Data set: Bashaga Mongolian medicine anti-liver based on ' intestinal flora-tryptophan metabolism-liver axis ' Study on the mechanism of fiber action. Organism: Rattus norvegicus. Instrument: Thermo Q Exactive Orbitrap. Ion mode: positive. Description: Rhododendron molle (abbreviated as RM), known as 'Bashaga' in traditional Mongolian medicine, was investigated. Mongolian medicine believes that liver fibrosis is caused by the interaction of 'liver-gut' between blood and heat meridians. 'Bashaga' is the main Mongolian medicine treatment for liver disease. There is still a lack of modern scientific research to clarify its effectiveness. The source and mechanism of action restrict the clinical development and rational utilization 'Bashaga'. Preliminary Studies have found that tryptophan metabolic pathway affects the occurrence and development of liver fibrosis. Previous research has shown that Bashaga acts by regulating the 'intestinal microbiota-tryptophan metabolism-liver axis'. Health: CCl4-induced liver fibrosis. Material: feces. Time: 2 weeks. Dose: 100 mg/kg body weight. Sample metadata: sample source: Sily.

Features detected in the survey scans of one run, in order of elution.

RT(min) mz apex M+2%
10.49 446.264 5.6e5 -
10.49 809.540 5.5e5 -
10.49 790.006 5.0e5 -
10.49 185.007 3.8e5 -
10.49 306.191 3.7e5 -
10.49 203.971 3.5e5 -
10.49 658.399 3.4e5 -
10.49 282.910 3.2e5 -
10.49 143.959 2.9e5 -
10.52 504.377 2.1e6 -
10.52 342.300 1.8e6 -
10.52 186.981 1.8e6 -
10.52 453.334 1.4e6 -
10.52 482.395 1.3e6 -
10.52 350.290 1.3e6 -
10.52 411.326 1.3e6 -
10.52 109.522 1.2e6 -
10.52 200.228 1.2e6 -
10.52 111.519 1.2e6 -
10.52 355.245 1.1e6 -
10.52 397.346 9.8e5 -
10.52 132.035 9.1e5 -
10.52 531.030 9.0e5 -
10.52 140.996 7.6e5 -
10.52 480.815 7.4e5 -
10.52 524.841 6.5e5 -
10.52 478.337 6.4e5 -
10.52 518.007 6.0e5 -
10.52 340.285 5.5e5 -
10.52 284.331 5.0e5 -
10.52 284.911 5.0e5 -
10.52 644.435 3.8e5 -
10.52 242.284 3.5e5 -
10.52 485.249 3.0e5 -
10.52 412.254 2.9e5 -
10.52 172.169 2.7e5 -
10.52 286.906 2.5e5 -
10.52 188.979 1.9e5 -
10.56 743.502 2.2e6 -
10.56 765.514 1.7e6 -
10.56 500.351 1.3e6 -
10.56 745.979 1.1e6 -
10.56 333.263 6.8e5 -
10.56 661.407 6.2e5 -
10.56 502.828 5.7e5 -
10.59 329.247 1.9e6 -
10.59 465.334 9.8e5 -
10.59 938.639 3.7e5 -
10.59 108.518 3.7e5 -
10.63 429.336 2.2e6 -
10.63 440.289 2.1e6 -
10.63 294.279 2.0e6 -
10.63 701.953 1.5e6 -
10.63 336.289 1.4e6 -
10.63 723.966 1.3e6 -
10.63 209.013 1.1e6 -
10.63 196.017 9.7e5 -
10.63 433.330 9.3e5 -
10.63 407.330 8.1e5 -
10.63 431.352 7.7e5 -
10.63 470.335 7.6e5 -
10.63 682.417 7.2e5 -
10.63 128.951 6.1e5 -
10.63 111.985 5.4e5 -
10.63 130.155 5.3e5 -
10.63 145.981 4.4e5 -
10.63 165.991 4.3e5 -
10.63 688.462 4.1e5 -
10.63 221.012 4.1e5 -
10.63 142.991 3.9e5 -
10.63 812.521 3.2e5 -
10.63 162.113 2.5e5 -
10.63 354.191 2.5e5 -
10.66 425.341 1.5e6 -
10.66 120.026 1.5e6 -
10.66 443.352 8.9e5 -
10.66 894.614 6.1e5 -
10.66 455.313 5.7e5 -
10.66 704.431 5.4e5 -
10.66 726.945 3.4e5 -
10.66 100.957 3.1e5 -
10.70 679.940 2.2e6 -
10.70 110.522 2.1e6 -
10.70 223.988 1.3e6 -
10.70 358.277 1.2e6 -
10.70 141.959 7.3e5 -
10.70 179.985 6.7e5 -
10.70 646.936 4.4e5 -
10.70 412.232 3.9e5 -
10.70 116.107 3.6e5 -
10.70 208.021 2.9e5 -
10.73 314.305 2.6e6 -
10.73 338.341 2.6e6 -
10.73 205.017 2.2e6 -
10.73 109.023 1.8e6 -
10.73 397.346 1.4e6 -
10.73 469.329 1.4e6 -
10.73 638.391 1.2e6 -
10.73 397.383 1.0e6 -
10.73 850.587 8.2e5 -
